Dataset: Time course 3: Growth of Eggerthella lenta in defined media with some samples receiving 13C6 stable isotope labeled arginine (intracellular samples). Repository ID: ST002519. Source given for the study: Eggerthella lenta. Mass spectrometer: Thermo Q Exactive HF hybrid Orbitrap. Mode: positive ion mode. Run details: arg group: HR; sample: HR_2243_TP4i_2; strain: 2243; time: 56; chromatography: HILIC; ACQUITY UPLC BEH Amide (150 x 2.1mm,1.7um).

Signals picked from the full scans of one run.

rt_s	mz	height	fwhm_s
461	190.0902	4.7e4	6
462	296.0096	4.0e5	7
462	246.1159	3.1e5	6
462	499.9722	8.4e4	6
462	301.0263	7.0e4	6
462	435.0705	5.8e4	4
462	503.0587	5.1e4	7
462	571.0455	4.5e4	4
462	148.0985	7.0e5	8
462	224.1339	2.5e5	9
462	123.0916	2.0e5	7
462	165.1315	1.9e5	8
462	329.1533	1.5e5	5
462	122.0844	1.5e5	7
462	431.9845	1.2e5	6
462	98.0602	1.1e5	10
462	331.1691	1.1e5	5
462	223.1304	1.1e5	8
462	180.0747	9.5e4	7
462	118.1094	7.7e4	6
462	436.1411	7.4e4	3
462	367.0833	7.1e4	4
462	114.1279	7.1e4	14
462	170.0805	7.0e4	11
462	234.0348	6.9e4	8
462	433.0551	6.0e4	5
462	126.0551	5.9e4	17
462	109.0762	5.1e4	27
463	138.0526	2.9e5	3
463	104.0707	1.7e5	57
463	297.0800	1.4e5	3
463	365.0674	1.1e5	3
463	145.0974	1.0e5	55
463	434.1252	8.1e4	3
463	311.2333	7.5e4	5
463	189.0871	6.7e4	8
464	121.0909	3.4e5	7
464	121.0924	2.8e5	5
464	118.0890	2.7e5	8
464	118.0909	2.2e5	8
464	121.0936	1.9e5	6
464	118.0916	1.5e5	8
464	121.0954	9.5e4	5
464	118.0939	7.6e4	6
464	214.0299	2.8e5	5
464	75.0999	2.7e5	10
464	95.0492	2.2e5	15
464	115.7185	7.5e4	9
465	92.0370	1.6e5	5
465	175.1192	6.9e4	11
465	141.1388	4.6e4	14
465	102.1278	1.4e5	6
465	86.0601	1.4e5	54
465	165.0637	8.3e4	7
465	214.0604	7.6e4	3
465	117.1387	5.4e4	5
465	219.0480	5.3e4	5
465	172.1335	5.2e4	10
465	99.0917	5.0e4	7
465	214.2043	4.9e4	7
465	196.1516	4.9e4	3
466	196.1794	1.7e5	31
466	250.1776	7.0e4	11
466	150.1126	4.6e4	49
467	90.9767	3.0e5	5
467	73.0761	9.8e4	31
467	229.1553	9.6e4	6
467	164.9301	8.7e4	12
467	216.9231	7.5e4	7
467	243.9425	6.2e4	6
467	127.0867	4.8e4	11
467	77.0389	6.9e5	18
467	214.1500	2.0e5	5
467	88.0758	2.0e5	21
467	100.1122	1.7e5	44
467	111.0918	1.5e5	126
467	139.0980	8.7e4	7
467	268.1901	7.5e4	4
467	196.1196	6.2e4	14
467	372.8820	5.7e4	9
467	197.1685	5.5e4	4
467	214.1292	5.1e4	4
468	214.1190	9.9e4	12
468	60.0558	7.2e4	58
468	119.0856	5.9e4	18
468	148.0428	6.8e4	4
469	115.0867	7.6e5	8
469	60.0446	2.7e5	7
469	214.0671	2.4e5	19
469	233.1220	4.9e4	11
469	196.1877	4.8e4	9
470	214.1473	3.2e5	17
470	102.1279	1.6e5	77
470	198.1959	6.6e4	8
470	218.0912	4.5e4	58
470	122.0813	6.2e5	4
470	214.1090	3.4e5	21
470	78.0422	4.7e4	13
472	214.0337	3.2e5	20
472	198.1769	1.9e5	11
472	214.1394	5.2e4	7
472	148.0969	5.0e5	5
472	133.0853	1.6e5	4
472	304.8944	1.1e5	16
472	196.1528	6.5e4	12
473	196.1782	1.6e5	6
473	183.1075	1.1e5	21
474	75.0999	3.0e5	4
474	171.1856	1.6e5	4
474	107.9669	8.6e4	26
474	127.0503	6.0e4	3
474	75.0936	4.4e4	16
474	214.1324	4.6e4	6
475	142.0040	1.8e5	20
475	213.2071	9.7e4	8
475	214.9778	9.2e4	9
475	236.1083	5.1e4	9
477	74.0986	9.0e4	12
477	198.1958	6.0e4	7
477	92.0370	1.8e5	19
477	214.2034	5.2e4	13
478	197.1675	9.1e4	16
478	192.1020	5.9e4	23
478	239.1061	5.6e4	3
478	195.1219	5.4e4	57
479	77.0389	7.1e5	4
479	198.1769	2.0e5	6
479	214.1515	1.0e5	4
479	214.0495	8.4e4	11
479	169.0878	7.4e4	5
479	172.1529	6.7e4	61
479	159.0266	5.3e4	31
479	209.9460	5.1e4	19
479	215.0758	4.5e4	6
479	90.0551	4.8e5	18
479	88.0758	2.0e5	14
479	540.3316	4.6e4	15
480	134.0602	1.8e5	10
480	197.1681	7.5e4	9
480	158.0213	4.6e4	5
481	60.0446	3.0e5	9
481	214.1476	2.8e5	7
481	214.1190	1.3e5	4
481	196.1836	8.2e4	6
481	195.1231	5.2e4	10
482	132.0769	2.2e5	4
482	189.1236	1.3e5	3
482	61.0399	1.2e5	43
482	196.1523	7.1e4	14
482	186.9813	6.8e4	23
482	124.0758	5.3e4	8
482	223.1502	2.3e5	2
482	198.1769	2.3e5	4
482	134.0190	9.0e4	3
482	211.9625	7.7e4	2
482	119.0856	5.8e4	6
483	60.0446	3.2e5	4
483	159.9694	1.2e5	25
484	214.0531	1.1e5	3
484	214.1296	8.7e4	4
484	214.1225	1.1e5	4
485	198.1815	1.5e5	8
485	196.2203	5.9e4	26
485	75.0999	2.7e5	6
485	96.0444	6.0e4	65
485	157.0837	5.7e4	26
486	197.1679	7.7e4	7
486	242.1041	6.7e4	8
486	231.1298	5.9e4	7
486	196.1181	5.3e4	4
487	144.9823	4.8e5	33
487	92.0370	2.3e5	3
487	146.9805	2.1e5	36
487	142.9482	1.1e5	35
487	139.9881	6.6e4	14
487	196.1560	8.1e4	6
487	196.1876	5.4e4	7
487	232.1143	5.3e4	3
487	199.9754	4.8e4	14
488	87.0918	6.3e5	7
488	118.0693	5.2e4	8
489	77.0389	6.8e5	6
489	95.0492	2.6e5	26
489	103.9557	6.6e4	23
489	200.0742	4.7e4	27
490	241.1006	5.9e5	9
490	214.1090	3.3e5	9
490	129.1024	1.8e5	8
490	196.1802	1.7e5	27
490	215.1053	1.1e5	6
490	217.0980	6.8e4	32
490	199.1306	5.1e4	4
491	293.1185	2.9e5	3
491	213.9750	5.4e4	23
491	182.1037	4.5e4	7
492	121.0875	4.7e5	5
492	60.0446	3.6e5	6
492	214.0313	3.5e5	8
492	412.1019	3.5e5	4
492	70.0653	3.4e5	18
